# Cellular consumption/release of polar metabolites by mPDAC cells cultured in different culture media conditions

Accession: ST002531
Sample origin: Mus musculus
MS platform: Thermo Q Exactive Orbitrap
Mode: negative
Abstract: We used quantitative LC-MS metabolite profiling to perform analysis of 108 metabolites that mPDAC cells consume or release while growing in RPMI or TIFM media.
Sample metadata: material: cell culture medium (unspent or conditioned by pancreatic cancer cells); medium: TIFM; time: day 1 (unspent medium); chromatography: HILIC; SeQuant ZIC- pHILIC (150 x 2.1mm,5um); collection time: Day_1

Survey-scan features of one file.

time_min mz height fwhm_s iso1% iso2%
4.33 112.018 1.0e5 12 - -
4.33 151.014 6.9e4 13 - -
4.33 357.104 4.7e4 13 24 -
4.33 133.003 2.1e4 12 - -
4.33 523.373 2.0e4 41 - -
4.35 144.050 4.5e4 5 - -
4.35 172.996 2.8e4 10 - -
4.37 115.034 3.9e4 10 - -
4.37 159.486 3.5e4 8 - -
4.37 248.082 3.4e4 6 - -
4.37 127.949 2.3e4 29 - -
4.37 195.004 1.9e4 13 - -
4.39 111.018 1.0e5 6 - -
4.39 78.920 3.7e4 35 - -
4.39 126.954 3.7e4 13 - -
4.39 137.968 2.1e4 38 - -
4.39 159.430 1.9e4 19 - -
4.41 212.004 8.1e4 13 - -
4.41 161.053 2.9e4 10 - -
4.41 81.142 2.2e4 7 - -
4.43 94.985 3.3e4 11 - -
4.45 159.489 3.5e4 33 - -
4.45 553.756 2.1e4 8 - -
4.45 334.991 2.1e4 10 - -
4.45 197.905 1.9e4 22 - -
4.47 197.825 2.2e4 7 - -
4.49 136.992 3.5e4 16 - -
4.49 141.925 3.4e4 18 - -
4.51 144.050 1.8e5 18 - -
4.51 335.014 8.4e4 15 - -
4.51 281.111 7.2e4 15 - -
4.51 378.035 2.6e4 16 - -
4.53 122.969 7.3e4 201 - -
4.53 104.004 2.3e4 13 - -
4.55 115.922 2.6e4 11 - -
4.57 94.984 3.8e4 30 - -
4.57 380.909 2.6e4 22 - -
4.57 553.709 2.0e4 7 - -
4.59 181.102 1.4e5 15 - -
4.59 411.093 7.4e4 75 - -
4.59 415.981 3.7e4 15 22 -
4.59 186.042 2.4e4 12 - -
4.59 138.021 2.1e4 28 - -
4.59 513.169 1.9e4 33 - -
4.61 298.916 6.2e4 112 - -
4.61 267.093 5.2e4 17 - -
4.61 334.968 1.9e4 7 - -
4.61 116.961 1.9e4 35 - -
4.63 188.067 3.9e4 18 - -
4.63 242.963 2.8e4 48 - -
4.63 337.901 2.0e4 88 - -
4.65 254.884 8.2e4 40 - -
4.65 274.883 5.5e4 88 - -
4.65 277.966 4.5e4 37 - -
4.65 398.876 2.1e4 48 - -
4.65 340.995 2.0e4 33 - -
4.67 87.009 1.0e5 7 - -
4.71 159.485 2.7e4 4 - -
4.75 294.906 2.7e4 64 - -
4.77 133.052 4.2e4 12 - -
4.77 310.905 4.1e4 29 - -
4.77 499.153 3.2e4 18 - -
4.77 115.005 2.7e4 15 - -
4.79 162.962 3.4e4 13 - -
4.79 100.023 2.4e4 7 - -
4.79 423.971 2.4e4 8 - -
4.79 865.186 1.9e4 18 - -
4.81 350.864 8.7e4 88 - -
4.81 252.886 8.1e4 40 - -
4.81 141.925 4.2e4 15 - -
4.81 414.879 3.7e4 40 - -
4.83 258.923 5.4e4 163 - -
4.83 270.891 3.1e4 92 - -
4.83 358.883 3.1e4 36 - -
4.83 280.117 2.8e4 15 - -
4.85 139.065 2.1e5 17 - -
4.85 118.034 5.8e4 15 - -
4.85 135.946 5.2e4 15 - -
4.85 389.095 4.3e4 21 - -
4.85 134.048 3.1e4 15 - -
4.85 332.862 2.0e4 34 - -
4.85 168.052 1.9e4 50 - -
4.89 90.020 2.0e5 13 - -
4.89 76.971 1.4e5 29 - -
4.89 229.995 1.9e4 19 - -
4.91 233.976 2.3e4 18 - -
4.95 285.943 2.0e4 11 - -
4.97 185.014 6.6e4 16 - -
4.97 159.492 3.2e4 40 - -
4.97 115.922 2.4e4 11 - -
4.99 284.943 1.7e5 12 - -
4.99 132.014 5.9e4 17 - -
4.99 362.921 3.5e4 12 - -
5.01 131.036 3.1e4 28 - -
5.03 208.936 6.1e4 76 - -
5.03 141.925 3.9e4 82 - -
5.03 115.004 2.7e4 13 - -
5.03 330.089 1.9e4 12 - -
5.03 187.009 1.9e4 17 - -
5.05 94.985 4.1e4 7 - -
